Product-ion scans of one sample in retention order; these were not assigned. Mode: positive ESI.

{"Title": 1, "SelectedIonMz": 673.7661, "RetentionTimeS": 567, "masses": [673.7640, 672.1672, 671.9089, 117.0881, 405.2419, 391.2244, 671.0754, 99.0770, 637.3966, 625.3953, 186.1198, 651.4234, 432.2570, 377.2049], "heights": [100, 5, 5, 3, 2, 2, 2, 2, 2, 2, 2, 1, 1, 1]}

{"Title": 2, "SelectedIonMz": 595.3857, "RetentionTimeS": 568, "masses": [595.3813, 447.2857, 505.3177, 117.0862, 391.2199, 389.2423, 331.2018, 563.3593, 449.2615, 405.2346, 275.1502, 380.2308, 446.2690, 115.0703], "heights": [100, 5, 4, 3, 3, 3, 3, 3, 2, 2, 2, 2, 2, 2]}

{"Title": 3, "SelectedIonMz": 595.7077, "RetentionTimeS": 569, "masses": [595.7062, 447.2769, 389.2357, 108.0801, 505.3151, 87.0419, 463.2686, 175.1244, 117.0873, 359.2086, 115.0701, 405.2252, 331.1969, 448.2820], "heights": [100, 4, 3, 3, 3, 2, 2, 2, 2, 2, 2, 2, 2, 2]}

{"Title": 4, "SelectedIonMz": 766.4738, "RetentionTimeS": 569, "masses": [766.4749, 115.0698, 117.0862, 108.0815, 233.1657, 87.0415, 175.1258, 133.0787, 99.0753, 157.1165, 712.0994, 396.2249, 144.0709, 377.1969], "heights": [100, 4, 4, 4, 3, 2, 2, 2, 2, 2, 2, 2, 2, 2]}

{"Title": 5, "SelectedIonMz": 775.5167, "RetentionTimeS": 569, "masses": [447.2762, 389.2358, 505.3145, 563.3528, 117.0864, 621.3913, 679.4349, 175.1254, 331.1953, 737.4724, 622.3959, 233.1673, 313.1857, 186.1177], "heights": [100, 77, 74, 67, 61, 58, 53, 46, 40, 37, 35, 34, 29, 27]}

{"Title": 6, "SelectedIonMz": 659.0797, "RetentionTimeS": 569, "masses": [659.0775, 419.2444, 133.0789, 656.3906, 657.0576, 447.2704, 99.0765, 388.2284, 651.4009, 117.0867, 521.3102, 653.3809, 507.2949, 347.1930], "heights": [100, 3, 3, 3, 2, 2, 2, 2, 2, 2, 2, 2, 2, 2]}

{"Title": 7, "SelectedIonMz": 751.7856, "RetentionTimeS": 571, "masses": [751.7861, 144.0710, 749.4220, 177.1030, 363.1833, 692.4276, 507.2975, 697.4014, 133.0800, 521.2968, 463.2642, 695.4150, 81.0666, 709.4332], "heights": [100, 2, 2, 2, 2, 2, 2, 1, 1, 1, 1, 1, 1, 1]}

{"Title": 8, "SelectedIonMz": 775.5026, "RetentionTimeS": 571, "masses": [447.2681, 563.3430, 389.2283, 117.0836, 505.3067, 751.7853, 621.3825, 751.4513, 175.1228, 233.1597, 679.4202, 737.4594, 186.1133, 331.1930], "heights": [100, 95, 89, 88, 80, 56, 55, 51, 51, 48, 46, 43, 37, 33]}

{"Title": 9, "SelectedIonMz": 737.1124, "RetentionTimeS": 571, "masses": [737.1127, 133.0769, 688.7506, 734.4217, 117.0829, 570.3425, 688.0845, 483.2744, 349.1632, 177.1034, 440.2436, 725.4252, 405.2256, 391.2077], "heights": [100, 2, 2, 2, 2, 2, 2, 2, 1, 1, 1, 1, 1, 1]}

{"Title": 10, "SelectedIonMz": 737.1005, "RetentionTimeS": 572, "masses": [737.1002, 144.0651, 393.1772, 432.2349, 447.2436, 498.2765, 549.3128, 519.2944, 410.2249, 133.0746, 338.1688, 177.1014, 407.1963, 99.0738], "heights": [100, 2, 1, 1, 1, 1, 1, 1, 1, 1, 1, 1, 1, 1]}

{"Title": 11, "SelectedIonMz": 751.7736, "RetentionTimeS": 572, "masses": [751.7740, 117.0832, 697.4062, 563.3360, 166.0770, 477.2684, 637.3632, 144.0667, 697.7370, 707.4219, 707.7537, 396.2142, 177.1019, 157.1130], "heights": [100, 2, 2, 2, 2, 2, 1, 1, 1, 1, 1, 1, 1, 1]}

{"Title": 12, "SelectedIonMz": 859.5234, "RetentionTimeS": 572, "masses": [859.5241, 186.1093, 117.0842, 767.4628, 447.2630, 389.2227, 737.4451, 709.4176, 563.3369, 205.1263, 815.4761, 477.2684, 679.4221, 710.4233], "heights": [100, 2, 2, 1, 1, 1, 1, 1, 1, 1, 1, 1, 1, 1]}

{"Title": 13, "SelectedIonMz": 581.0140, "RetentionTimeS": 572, "masses": [581.0128, 447.2610, 579.3091, 175.1183, 389.2226, 563.3274, 133.0767, 419.2285, 405.2121, 445.2495, 505.2974, 521.2901, 87.0349, 395.7169], "heights": [100, 7, 7, 4, 4, 3, 3, 3, 2, 2, 2, 2, 2, 2]}

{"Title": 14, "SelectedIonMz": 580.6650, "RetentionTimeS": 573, "masses": [580.6646, 447.2508, 496.2806, 563.3245, 564.3268, 117.0828, 157.1075, 511.2721, 331.1762, 419.2227, 342.1865, 242.8203, 424.2274, 395.2144], "heights": [100, 4, 3, 2, 2, 2, 2, 2, 2, 2, 2, 2, 2, 2]}

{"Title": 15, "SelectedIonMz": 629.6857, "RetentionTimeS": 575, "masses": [629.6846, 628.0880, 627.8372, 447.2408, 331.1715, 563.3169, 175.1126, 505.2777, 389.2076, 564.3157, 565.2947, 549.2986, 377.1713, 409.2220], "heights": [100, 8, 6, 2, 2, 2, 2, 2, 2, 2, 2, 2, 2, 1]}

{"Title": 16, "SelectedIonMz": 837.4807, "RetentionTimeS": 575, "masses": [837.4811, 815.4465, 505.2791, 491.2658, 375.1941, 563.3166, 815.1129, 621.3510, 607.3354, 433.2307, 781.4410, 447.2429, 785.4336, 99.0696], "heights": [100, 1, 1, 1, 1, 1, 1, 1, 1, 1, 1, 1, 1, 1]}

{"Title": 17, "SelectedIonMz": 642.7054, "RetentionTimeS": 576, "masses": [447.2437, 389.2085, 563.3157, 639.3470, 505.2827, 609.3103, 621.3517, 640.0191, 377.1722, 506.2825, 461.2383, 374.1853, 345.1712, 433.2333], "heights": [100, 82, 79, 71, 56, 48, 47, 43, 40, 40, 39, 38, 36, 36]}

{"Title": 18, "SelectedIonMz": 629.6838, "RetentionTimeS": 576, "masses": [629.6833, 389.2073, 628.0848, 505.2763, 627.8326, 447.2440, 563.3151, 621.3456, 449.2236, 333.1452, 497.2642, 313.1650, 439.7316, 410.2110], "heights": [100, 3, 3, 2, 2, 2, 2, 1, 1, 1, 1, 1, 1, 1]}

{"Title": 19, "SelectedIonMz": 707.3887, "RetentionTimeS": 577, "masses": [707.3891, 117.0792, 447.2386, 463.2406, 410.2070, 175.1115, 653.6778, 366.1891, 705.3735, 389.2018, 705.6906, 405.1952, 659.0361, 593.3158], "heights": [100, 2, 2, 2, 1, 1, 1, 1, 1, 1, 1, 1, 1, 1]}

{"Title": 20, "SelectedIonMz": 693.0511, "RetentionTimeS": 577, "masses": [693.0497, 117.0784, 425.2106, 157.1049, 468.2435, 175.1142, 507.2533, 99.0713, 424.2260, 644.6911, 691.3250, 490.2562, 433.2281, 690.3715], "heights": [100, 3, 2, 1, 1, 1, 1, 1, 1, 1, 1, 1, 1, 1]}

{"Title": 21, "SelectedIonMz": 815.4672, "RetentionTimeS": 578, "masses": [815.4681, 447.2408, 737.4167, 505.2776, 621.3450, 389.2069, 563.3110, 117.0765, 175.1136, 771.0818, 679.3835, 622.3488, 233.1465, 771.4187], "heights": [100, 2, 2, 1, 1, 1, 1, 1, 1, 1, 1, 1, 1, 1]}

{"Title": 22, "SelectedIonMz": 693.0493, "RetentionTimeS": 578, "masses": [693.0485, 117.0775, 417.2132, 447.2385, 410.2076, 133.0714, 377.1714, 432.2211, 175.1134, 637.3396, 115.0628, 461.2453, 690.7410, 446.2294], "heights": [100, 2, 2, 2, 1, 1, 1, 1, 1, 1, 1, 1, 1, 1]}

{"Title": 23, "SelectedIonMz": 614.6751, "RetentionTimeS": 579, "masses": [614.6735, 505.2777, 405.2005, 447.2389, 389.2076, 117.0750, 563.3086, 333.1457, 449.2185, 347.1649, 157.1042, 446.2321, 391.1841, 175.1111], "heights": [100, 3, 2, 2, 2, 2, 2, 2, 2, 1, 1, 1, 1, 1]}

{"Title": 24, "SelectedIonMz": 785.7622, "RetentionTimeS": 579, "masses": [785.7623, 133.0712, 117.0786, 447.2279, 726.3976, 498.2531, 731.7162, 737.0657, 188.0831, 396.2019, 177.0905, 549.2933, 447.2378, 737.4065], "heights": [100, 3, 3, 2, 2, 2, 2, 2, 2, 2, 2, 2, 2, 2]}

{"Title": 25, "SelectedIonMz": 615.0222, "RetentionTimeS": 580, "masses": [615.0219, 447.2522, 505.2880, 389.2147, 331.1750, 463.2408, 405.2085, 371.2052, 563.3232, 388.2111, 117.0801, 347.1746, 175.1199, 391.1925], "heights": [100, 3, 3, 2, 2, 2, 2, 2, 2, 2, 2, 2, 2, 1]}

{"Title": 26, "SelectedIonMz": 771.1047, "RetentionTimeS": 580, "masses": [771.1052, 722.4142, 133.0703, 177.0944, 393.1709, 767.4318, 338.1620, 579.3205, 717.0588, 157.1094, 447.2308, 664.3690, 469.2476, 768.7488], "heights": [100, 2, 2, 2, 2, 1, 1, 1, 1, 1, 1, 1, 1, 1]}

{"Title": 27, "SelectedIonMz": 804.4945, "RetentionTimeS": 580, "masses": [447.2517, 117.0804, 389.2161, 621.3629, 563.3247, 505.2891, 679.3964, 175.1177, 737.4353, 800.7847, 313.1694, 795.4741, 233.1536, 331.1779], "heights": [100, 76, 74, 72, 70, 54, 50, 48, 44, 39, 36, 33, 32, 31]}

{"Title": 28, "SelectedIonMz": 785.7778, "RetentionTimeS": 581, "masses": [785.7793, 742.0900, 741.7557, 742.4297, 739.4086, 782.7435, 432.2227, 693.0621, 644.3409, 741.4243, 99.0713, 637.3571, 563.3152, 542.2844], "heights": [100, 3, 3, 3, 2, 2, 2, 2, 2, 2, 2, 2, 2, 2]}

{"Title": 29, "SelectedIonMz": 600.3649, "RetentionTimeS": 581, "masses": [600.3643, 447.2625, 233.1597, 175.1201, 505.2999, 389.2239, 117.0818, 395.2244, 535.3066, 405.2195, 563.3423, 366.2108, 424.2432, 448.2641], "heights": [100, 3, 2, 2, 2, 2, 2, 2, 2, 2, 2, 2, 1, 1]}

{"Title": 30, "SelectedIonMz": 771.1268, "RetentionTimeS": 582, "masses": [771.1264, 175.1210, 726.7663, 722.4432, 133.0761, 115.0698, 519.2836, 683.3765, 711.4008, 681.3922, 388.2118, 511.2897, 768.7649, 361.1863], "heights": [100, 3, 3, 2, 2, 2, 2, 2, 2, 2, 2, 2, 2, 2]}

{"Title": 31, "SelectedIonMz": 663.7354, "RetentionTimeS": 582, "masses": [663.7346, 491.2828, 117.0832, 505.3067, 133.0784, 447.2615, 660.7112, 424.2422, 551.3071, 537.2907, 621.3787, 615.0399, 419.2379, 475.2750], "heights": [100, 2, 2, 2, 2, 2, 1, 1, 1, 1, 1, 1, 1, 1]}

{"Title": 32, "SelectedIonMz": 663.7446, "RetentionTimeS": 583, "masses": [663.7445, 447.2702, 313.1782, 117.0845, 115.0693, 505.3115, 175.1223, 448.2780, 389.2288, 133.0779, 395.2260, 424.2520, 535.3173, 375.2164], "heights": [100, 2, 2, 2, 2, 2, 1, 1, 1, 1, 1, 1, 1, 1]}

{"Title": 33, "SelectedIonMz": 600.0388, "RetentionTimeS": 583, "masses": [600.0380, 389.2335, 447.2701, 395.2305, 117.0858, 361.2025, 505.3112, 419.2400, 453.7702, 593.3560, 453.2697, 506.3103, 477.2778, 175.1245], "heights": [100, 3, 2, 2, 2, 2, 2, 2, 1, 1, 1, 1, 1, 1]}

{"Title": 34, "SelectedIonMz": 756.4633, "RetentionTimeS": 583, "masses": [756.4639, 702.0978, 585.3454, 144.0688, 417.2393, 361.1964, 469.2816, 99.0762, 708.0992, 117.0855, 419.2435, 433.2598, 498.2870, 637.3764], "heights": [100, 2, 2, 2, 2, 2, 2, 1, 1, 1, 1, 1, 1, 1]}

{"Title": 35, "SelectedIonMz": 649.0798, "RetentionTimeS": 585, "masses": [649.0788, 447.2771, 117.0861, 410.2456, 389.2385, 395.2348, 621.3961, 467.2883, 133.0791, 446.2635, 87.0409, 505.3120, 388.2313, 637.3882], "heights": [100, 3, 2, 2, 2, 2, 1, 1, 1, 1, 1, 1, 1, 1]}

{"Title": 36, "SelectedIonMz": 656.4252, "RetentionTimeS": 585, "masses": [389.2380, 117.0862, 432.2526, 468.2812, 447.2758, 432.7547, 505.3167, 621.3994, 319.1615, 490.3011, 435.2392, 331.1974, 371.2296, 377.2050], "heights": [100, 97, 94, 88, 77, 64, 63, 61, 60, 59, 56, 56, 54, 54]}

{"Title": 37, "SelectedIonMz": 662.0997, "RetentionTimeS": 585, "masses": [447.2773, 117.0877, 389.2353, 377.2014, 621.3962, 658.7399, 563.3517, 175.1276, 490.2948, 493.2816, 505.3177, 371.2282, 609.3581, 461.2725], "heights": [100, 94, 88, 75, 70, 67, 62, 60, 58, 55, 55, 54, 53, 52]}

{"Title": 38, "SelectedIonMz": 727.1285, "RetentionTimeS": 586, "masses": [727.1285, 417.2457, 117.0871, 725.4407, 453.2771, 133.0804, 366.2150, 724.0980, 709.4577, 454.2680, 361.2086, 477.2880, 432.2582, 393.1984], "heights": [100, 1, 1, 1, 1, 1, 1, 1, 1, 1, 1, 1, 1, 1]}

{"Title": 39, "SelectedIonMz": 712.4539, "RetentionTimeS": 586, "masses": [712.4537, 664.0872, 117.0882, 663.4167, 663.7586, 505.3135, 447.2786, 651.4105, 405.2313, 388.2249, 151.0820, 710.2086, 133.0814, 391.2139], "heights": [100, 3, 3, 3, 2, 2, 2, 2, 2, 1, 1, 1, 1, 1]}

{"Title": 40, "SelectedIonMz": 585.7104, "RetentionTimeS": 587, "masses": [585.7087, 389.2396, 447.2787, 433.2639, 563.3534, 584.1131, 299.1791, 583.8680, 331.2000, 375.2233, 117.0904, 505.3169, 579.9404, 322.1926], "heights": [100, 3, 3, 2, 2, 2, 2, 2, 2, 2, 2, 2, 2, 2]}

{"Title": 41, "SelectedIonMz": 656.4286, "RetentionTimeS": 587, "masses": [389.2399, 447.2798, 634.4075, 319.1624, 461.2777, 461.7817, 403.2363, 563.3600, 432.2560, 117.0875, 490.2999, 653.4012, 409.2520, 374.2160], "heights": [100, 81, 71, 52, 52, 52, 51, 50, 49, 48, 47, 45, 43, 43]}

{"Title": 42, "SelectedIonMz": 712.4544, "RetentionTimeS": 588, "masses": [712.4532, 709.7648, 391.2180, 133.0808, 424.2631, 117.0881, 461.2791, 453.2760, 664.0935, 710.4534, 463.2740, 497.3037, 475.2897, 419.2480], "heights": [100, 2, 1, 1, 1, 1, 1, 1, 1, 1, 1, 1, 1, 1]}

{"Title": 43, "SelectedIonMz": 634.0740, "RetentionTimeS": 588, "masses": [634.0726, 631.3892, 631.6410, 117.0874, 631.8917, 447.2794, 389.2401, 505.3207, 391.2162, 632.1460, 463.2754, 563.3596, 621.4020, 417.2518], "heights": [100, 4, 3, 3, 3, 2, 2, 2, 2, 2, 2, 2, 2, 2]}

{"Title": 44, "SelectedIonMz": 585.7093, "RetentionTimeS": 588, "masses": [585.7101, 389.2368, 431.2704, 563.3555, 505.3220, 447.2810, 117.0880, 503.3008, 157.0967, 583.3680, 466.2923, 491.3040, 375.2272, 402.2427], "heights": [100, 4, 3, 3, 3, 2, 2, 2, 2, 2, 2, 2, 2, 2]}

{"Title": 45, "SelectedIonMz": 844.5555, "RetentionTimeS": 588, "masses": [844.5566, 790.4969, 447.2785, 505.3183, 790.1653, 117.0868, 389.2380, 621.3947, 790.8379, 563.3604, 791.1696, 737.4828, 679.4414, 738.4732], "heights": [100, 4, 3, 3, 2, 2, 2, 2, 2, 2, 2, 1, 1, 1]}

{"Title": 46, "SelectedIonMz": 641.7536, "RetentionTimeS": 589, "masses": [447.2787, 389.2379, 117.0852, 439.2627, 391.2191, 410.2454, 505.3199, 381.2270, 497.3102, 351.2134, 380.2336, 526.8277, 468.7885, 468.2827], "heights": [100, 89, 81, 68, 63, 60, 60, 59, 56, 51, 50, 47, 43, 43]}

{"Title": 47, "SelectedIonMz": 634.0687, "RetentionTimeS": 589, "masses": [634.0677, 389.2395, 447.2752, 117.0857, 631.8765, 631.6332, 621.3909, 371.2271, 563.3542, 463.2736, 505.3156, 347.1899, 632.1331, 388.2256], "heights": [100, 3, 3, 2, 2, 2, 2, 2, 2, 1, 1, 1, 1, 1]}

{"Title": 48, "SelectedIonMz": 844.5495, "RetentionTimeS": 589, "masses": [844.5515, 790.4897, 389.2370, 563.3555, 447.2756, 790.8300, 790.1613, 117.0860, 737.4742, 795.5132, 505.3167, 679.4302, 233.1661, 621.3953], "heights": [100, 3, 2, 2, 2, 2, 2, 2, 2, 2, 2, 2, 1, 1]}

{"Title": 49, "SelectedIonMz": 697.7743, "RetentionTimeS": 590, "masses": [697.7740, 133.0813, 649.0789, 695.4199, 391.2159, 117.0863, 419.2447, 649.4090, 396.2292, 475.2871, 433.2615, 446.2670, 505.3177, 447.2709], "heights": [100, 2, 1, 1, 1, 1, 1, 1, 1, 1, 1, 1, 1, 1]}

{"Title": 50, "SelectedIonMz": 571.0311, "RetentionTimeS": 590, "masses": [571.0308, 389.2341, 564.3622, 447.2756, 505.3190, 313.1875, 409.2535, 342.2047, 563.3576, 438.2729, 233.0652, 409.7502, 389.2769, 351.2121], "heights": [100, 4, 3, 3, 3, 2, 2, 2, 2, 2, 1, 1, 1, 1]}

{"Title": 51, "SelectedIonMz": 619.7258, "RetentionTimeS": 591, "masses": [619.7238, 539.9860, 389.2334, 505.3123, 447.2749, 117.0855, 563.3494, 361.2033, 424.2519, 477.2874, 313.1845, 438.2679, 482.3019, 535.3234], "heights": [100, 3, 2, 2, 2, 2, 2, 2, 2, 2, 1, 1, 1, 1]}

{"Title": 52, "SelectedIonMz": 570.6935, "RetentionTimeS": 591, "masses": [570.6929, 563.3564, 438.2656, 389.2368, 447.2722, 117.0860, 320.8451, 351.7087, 505.3166, 175.1268, 184.8766, 429.2665, 409.2458, 331.1926], "heights": [100, 3, 3, 3, 3, 2, 2, 2, 2, 1, 1, 1, 1, 1]}

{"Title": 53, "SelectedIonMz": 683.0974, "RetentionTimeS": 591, "masses": [683.0951, 405.2290, 117.0855, 347.1915, 157.1163, 419.2400, 389.2307, 463.2699, 504.3004, 133.0806, 137.1008, 361.2046, 447.2752, 505.3078], "heights": [100, 2, 2, 1, 1, 1, 1, 1, 1, 1, 1, 1, 1, 1]}

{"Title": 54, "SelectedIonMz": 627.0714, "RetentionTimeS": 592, "masses": [389.2325, 447.2737, 446.7697, 409.2495, 417.2420, 475.2836, 505.3122, 388.2248, 359.2043, 463.2684, 405.2262, 380.2278, 351.2081, 313.1855], "heights": [100, 67, 62, 52, 51, 50, 47, 47, 43, 42, 38, 37, 33, 32]}

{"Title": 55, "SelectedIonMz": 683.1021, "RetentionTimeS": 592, "masses": [683.1004, 117.0872, 447.2786, 634.7344, 419.2486, 679.4302, 347.1931, 388.2307, 433.2664, 313.1917, 665.4214, 551.3187, 133.0814, 634.4002], "heights": [100, 2, 2, 1, 1, 1, 1, 1, 1, 1, 1, 1, 1, 1]}

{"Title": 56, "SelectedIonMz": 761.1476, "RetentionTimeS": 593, "masses": [761.1478, 712.7888, 712.4448, 133.0851, 712.1111, 117.0863, 741.4543, 707.4426, 653.3877, 534.3177, 683.4380, 388.2281, 439.2667, 651.3979], "heights": [100, 5, 4, 3, 3, 2, 2, 2, 2, 2, 1, 1, 1, 1]}

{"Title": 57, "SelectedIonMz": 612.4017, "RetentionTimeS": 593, "masses": [389.2371, 117.0867, 453.2740, 447.2776, 505.3192, 477.2876, 424.2533, 395.2388, 380.2317, 482.2968, 409.7504, 361.2094, 424.7595, 313.1882], "heights": [100, 83, 79, 74, 71, 65, 58, 57, 55, 53, 53, 45, 44, 44]}

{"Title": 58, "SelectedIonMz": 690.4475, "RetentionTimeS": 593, "masses": [363.1862, 117.0874, 380.2331, 313.1868, 447.2780, 454.2660, 175.1270, 425.2495, 505.3151, 389.2384, 255.1491, 668.4232, 634.0667, 512.3063], "heights": [100, 89, 76, 75, 74, 69, 58, 58, 58, 58, 58, 57, 53, 50]}

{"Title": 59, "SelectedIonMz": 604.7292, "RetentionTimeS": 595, "masses": [604.7272, 447.2854, 389.2459, 563.3664, 505.3289, 313.1877, 117.0873, 375.2325, 489.3142, 108.0837, 433.2682, 549.3495, 431.2607, 547.3488], "heights": [100, 3, 3, 3, 2, 2, 2, 2, 2, 2, 1, 1, 1, 1]}

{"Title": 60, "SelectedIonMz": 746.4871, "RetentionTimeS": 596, "masses": [746.4871, 697.7871, 697.4499, 432.2651, 117.0892, 403.2428, 454.7781, 505.3170, 468.2896, 99.0791, 698.1238, 698.4427, 535.3303, 391.2264], "heights": [100, 2, 2, 1, 1, 1, 1, 1, 1, 1, 1, 1, 1, 1]}

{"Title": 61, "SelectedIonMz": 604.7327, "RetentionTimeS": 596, "masses": [604.7312, 389.2453, 433.2711, 505.3283, 117.0887, 447.2876, 563.3722, 402.2528, 491.3161, 429.2811, 179.1140, 549.3538, 342.2126, 460.2921], "heights": [100, 3, 3, 2, 2, 2, 2, 2, 1, 1, 1, 1, 1, 1]}

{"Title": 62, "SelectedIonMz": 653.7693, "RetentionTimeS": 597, "masses": [653.7685, 447.2894, 117.0907, 505.3305, 405.2439, 108.0853, 429.2772, 621.4157, 409.2632, 233.1759, 563.3748, 389.2458, 463.2780, 417.7607], "heights": [100, 2, 2, 2, 2, 2, 2, 2, 2, 2, 2, 1, 1, 1]}

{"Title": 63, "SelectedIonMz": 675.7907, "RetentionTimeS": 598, "masses": [653.7648, 653.4348, 403.2451, 389.2480, 377.2105, 461.2843, 654.1020, 117.0900, 447.2901, 432.2670, 133.0841, 667.4178, 374.2258, 409.2606], "heights": [100, 83, 62, 58, 52, 49, 49, 48, 48, 47, 46, 44, 42, 41]}

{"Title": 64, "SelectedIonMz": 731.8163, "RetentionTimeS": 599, "masses": [731.8167, 683.4503, 447.2867, 133.0847, 621.4027, 117.0894, 175.1321, 435.2516, 683.7801, 233.1746, 396.2445, 375.2278, 115.0744, 388.2433], "heights": [100, 2, 1, 1, 1, 1, 1, 1, 1, 1, 1, 1, 1, 1]}

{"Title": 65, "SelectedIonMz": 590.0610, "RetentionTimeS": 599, "masses": [590.0598, 389.2451, 447.2912, 409.2593, 117.0897, 505.3286, 331.2079, 563.3699, 380.2457, 438.2851, 448.2950, 313.1976, 587.6385, 409.7683], "heights": [100, 3, 3, 2, 2, 2, 2, 2, 2, 2, 2, 2, 1, 1]}

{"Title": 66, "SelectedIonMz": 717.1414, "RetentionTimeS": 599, "masses": [717.1407, 117.0895, 668.4417, 313.1935, 669.1088, 504.3149, 175.1352, 389.2436, 419.2606, 453.2856, 133.0847, 366.2298, 391.2289, 561.3479], "heights": [100, 2, 2, 2, 2, 1, 1, 1, 1, 1, 1, 1, 1, 1]}

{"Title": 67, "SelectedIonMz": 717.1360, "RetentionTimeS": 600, "masses": [717.1354, 668.7664, 117.0891, 115.0731, 389.2456, 417.2538, 579.3608, 467.2961, 410.2502, 477.2956, 475.2972, 133.0839, 433.2705, 439.2694], "heights": [100, 1, 1, 1, 1, 1, 1, 1, 1, 1, 1, 1, 1, 1]}

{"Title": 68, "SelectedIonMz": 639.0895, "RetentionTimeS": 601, "masses": [639.0871, 389.2454, 447.2863, 505.3237, 108.0839, 563.3658, 621.4047, 405.2428, 424.2635, 419.2541, 453.2856, 115.0735, 117.0892, 433.2683], "heights": [100, 3, 2, 2, 2, 2, 1, 1, 1, 1, 1, 1, 1, 1]}

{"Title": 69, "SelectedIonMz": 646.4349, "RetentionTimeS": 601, "masses": [389.2456, 388.2389, 405.2389, 446.2796, 417.7609, 447.2844, 475.8040, 117.0880, 313.1930, 438.2788, 347.2010, 505.3283, 621.4037, 133.0830], "heights": [100, 94, 94, 91, 89, 87, 75, 73, 70, 68, 66, 65, 63, 63]}

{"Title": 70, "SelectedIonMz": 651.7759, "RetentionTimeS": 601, "masses": [447.2846, 417.2608, 389.2450, 521.3198, 175.1304, 563.3631, 505.3271, 475.2970, 380.2413, 621.4108, 359.2122, 371.2336, 390.2462, 448.2917], "heights": [100, 92, 86, 63, 60, 60, 52, 49, 49, 48, 48, 47, 46, 44]}

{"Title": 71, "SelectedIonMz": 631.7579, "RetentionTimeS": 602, "masses": [419.2525, 117.0891, 447.2854, 424.2641, 395.2424, 482.3039, 361.2100, 380.2397, 389.2440, 505.3235, 477.2982, 453.2825, 511.3242, 366.2260], "heights": [100, 100, 96, 95, 91, 90, 86, 80, 78, 74, 67, 64, 63, 59]}

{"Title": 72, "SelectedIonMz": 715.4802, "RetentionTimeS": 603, "masses": [712.4553, 117.0883, 712.1265, 711.7897, 454.2728, 505.3239, 483.2953, 621.4052, 447.2865, 438.2779, 425.2581, 351.2159, 371.2303, 711.4376], "heights": [100, 70, 68, 64, 64, 60, 60, 52, 51, 49, 49, 49, 49, 45]}

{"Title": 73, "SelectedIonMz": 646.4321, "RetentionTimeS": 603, "masses": [446.2766, 447.2840, 405.2386, 417.2590, 389.2433, 388.2382, 505.3235, 438.2775, 313.1910, 504.3170, 347.1994, 644.4077, 359.2161, 380.2381], "heights": [100, 91, 85, 82, 78, 77, 77, 74, 72, 71, 69, 63, 62, 60]}

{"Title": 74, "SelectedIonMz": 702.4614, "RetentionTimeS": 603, "masses": [702.4610, 389.2462, 447.2847, 117.0883, 653.7640, 175.1298, 432.2617, 491.3119, 361.2129, 460.2920, 621.4091, 115.0731, 133.0836, 438.2788], "heights": [100, 1, 1, 1, 1, 1, 1, 1, 1, 1, 1, 1, 1, 1]}

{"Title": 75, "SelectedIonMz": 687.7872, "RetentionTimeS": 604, "masses": [687.7852, 419.2535, 117.0891, 639.0931, 639.4213, 639.7609, 389.2466, 361.2100, 477.2973, 535.3372, 685.0956, 233.1722, 505.3215, 447.2860], "heights": [100, 3, 3, 3, 3, 2, 2, 2, 2, 2, 2, 2, 2, 2]}

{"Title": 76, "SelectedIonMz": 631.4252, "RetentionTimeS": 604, "masses": [453.2856, 395.2432, 447.2867, 424.2638, 361.2124, 389.2462, 117.0893, 380.2419, 482.3053, 453.7859, 419.2591, 477.2949, 511.3250, 467.3016], "heights": [100, 75, 71, 71, 64, 63, 52, 50, 48, 45, 45, 44, 42, 42]}

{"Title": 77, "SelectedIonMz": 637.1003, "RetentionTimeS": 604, "masses": [424.2661, 447.2855, 563.3700, 361.2167, 453.2808, 540.3456, 505.3274, 621.4077, 157.1161, 635.1526, 313.1921, 389.2463, 390.2518, 535.3297], "heights": [100, 87, 82, 68, 59, 58, 57, 57, 56, 56, 54, 51, 51, 50]}

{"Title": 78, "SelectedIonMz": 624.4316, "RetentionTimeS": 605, "masses": [624.4301, 622.0375, 563.3846, 540.0127, 117.0922, 447.2973, 389.2573, 621.4277, 549.3688, 175.1343, 415.9781, 505.3447, 460.3037, 467.3134], "heights": [100, 15, 3, 3, 2, 2, 2, 2, 2, 2, 2, 2, 1, 1]}

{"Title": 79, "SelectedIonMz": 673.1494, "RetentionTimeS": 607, "masses": [673.1480, 117.0951, 447.3125, 157.1263, 389.2648, 115.0793, 621.4447, 99.0848, 108.0915, 671.4625, 371.2519, 417.2785, 624.4488, 467.3176], "heights": [100, 3, 3, 2, 2, 2, 2, 2, 2, 2, 2, 2, 2, 2]}

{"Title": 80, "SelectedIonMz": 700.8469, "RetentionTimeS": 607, "masses": [697.1555, 697.8224, 447.3115, 490.3306, 389.2652, 679.4868, 409.2849, 621.4448, 438.3035, 563.3945, 697.4905, 667.4537, 432.2866, 374.2417], "heights": [100, 92, 83, 77, 74, 71, 64, 63, 60, 59, 58, 55, 55, 53]}

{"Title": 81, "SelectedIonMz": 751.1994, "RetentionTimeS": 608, "masses": [751.2009, 702.8327, 702.5018, 703.1666, 133.0912, 702.1607, 424.2885, 446.3041, 175.1421, 709.4994, 419.2845, 117.0960, 468.8150, 748.5115], "heights": [100, 4, 4, 3, 3, 2, 2, 2, 2, 1, 1, 1, 1, 1]}

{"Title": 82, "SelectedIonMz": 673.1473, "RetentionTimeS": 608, "masses": [673.1470, 417.2796, 505.3531, 447.3108, 117.0952, 563.3984, 388.2591, 477.3202, 621.4431, 504.3439, 87.0474, 366.2421, 186.1300, 175.1411], "heights": [100, 2, 1, 1, 1, 1, 1, 1, 1, 1, 1, 1, 1, 1]}

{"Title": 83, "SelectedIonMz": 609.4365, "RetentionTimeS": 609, "masses": [609.4360, 505.3526, 447.3119, 563.3986, 117.0948, 389.2654, 313.2133, 371.2524, 108.0910, 438.3036, 448.3098, 467.3278, 409.2832, 175.1384], "heights": [100, 4, 3, 2, 2, 2, 2, 2, 2, 2, 1, 1, 1, 1]}

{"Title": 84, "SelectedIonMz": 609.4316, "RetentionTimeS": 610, "masses": [609.4307, 389.2637, 563.3913, 447.3057, 438.3047, 505.3499, 117.0947, 380.2549, 175.1390, 467.3227, 371.2481, 448.3134, 409.2813, 87.0492], "heights": [100, 3, 3, 3, 3, 2, 2, 1, 1, 1, 1, 1, 1, 1]}

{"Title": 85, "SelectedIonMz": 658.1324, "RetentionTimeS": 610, "masses": [658.1311, 447.3053, 424.2836, 117.0943, 108.0895, 389.2606, 621.4396, 463.2966, 157.1272, 563.3959, 419.2753, 87.0469, 505.3535, 482.3274], "heights": [100, 3, 2, 2, 2, 2, 2, 2, 2, 2, 2, 2, 2, 2]}

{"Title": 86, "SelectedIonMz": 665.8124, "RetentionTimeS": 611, "masses": [389.2640, 417.2769, 447.3078, 388.2540, 504.3439, 313.2079, 475.3222, 446.3003, 117.0939, 438.2997, 417.7820, 380.2541, 505.3516, 409.2800], "heights": [100, 83, 82, 70, 61, 55, 54, 51, 51, 50, 47, 47, 44, 41]}

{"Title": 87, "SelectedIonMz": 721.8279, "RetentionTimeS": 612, "masses": [721.8285, 673.4650, 673.1303, 673.7916, 117.0922, 424.2755, 453.3000, 477.3109, 115.0783, 108.0866, 674.4555, 446.2916, 419.2682, 439.2875], "heights": [100, 3, 3, 3, 2, 2, 2, 2, 2, 2, 1, 1, 1, 1]}

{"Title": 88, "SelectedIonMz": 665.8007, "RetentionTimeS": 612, "masses": [446.2921, 447.2974, 388.2478, 417.2691, 475.3120, 389.2554, 351.2301, 505.3426, 409.2720, 347.2090, 467.3129, 579.3771, 117.0918, 504.3329], "heights": [100, 96, 96, 95, 90, 83, 79, 69, 63, 54, 53, 53, 52, 46]}

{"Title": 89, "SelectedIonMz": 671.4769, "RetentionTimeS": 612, "masses": [447.2986, 389.2551, 446.2879, 380.2558, 438.2933, 621.4248, 405.2495, 533.3560, 668.1154, 417.2745, 409.2733, 563.3857, 175.1363, 505.3419], "heights": [100, 72, 65, 63, 59, 59, 57, 54, 53, 48, 48, 47, 46, 45]}

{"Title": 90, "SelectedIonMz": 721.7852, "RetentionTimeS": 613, "masses": [721.7861, 672.7546, 673.4174, 673.7554, 117.0849, 447.2700, 673.0887, 115.0698, 535.3190, 563.3422, 497.2882, 347.1858, 446.2640, 482.2925], "heights": [100, 2, 2, 1, 1, 1, 1, 1, 1, 1, 1, 1, 1, 1]}

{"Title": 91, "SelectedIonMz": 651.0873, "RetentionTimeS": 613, "masses": [453.2716, 409.2472, 447.2698, 419.2451, 649.3869, 482.2918, 389.2349, 395.2322, 424.2543, 117.0844, 438.2667, 361.2037, 511.3127, 409.7485], "heights": [100, 78, 56, 53, 48, 47, 46, 42, 42, 41, 40, 36, 36, 36]}

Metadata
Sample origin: Mus musculus
Mass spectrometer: maXis
Study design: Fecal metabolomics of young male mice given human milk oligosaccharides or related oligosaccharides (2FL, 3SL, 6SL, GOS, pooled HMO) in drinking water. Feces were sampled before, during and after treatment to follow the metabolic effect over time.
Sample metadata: method: C18 reverse phase, positive ESI LC-MS/MS; treatment: pHMO in drinking water; time: day of treatment: d1; material: feces; treatment stage: Treatment
Keywords: Metabolomics
Accession: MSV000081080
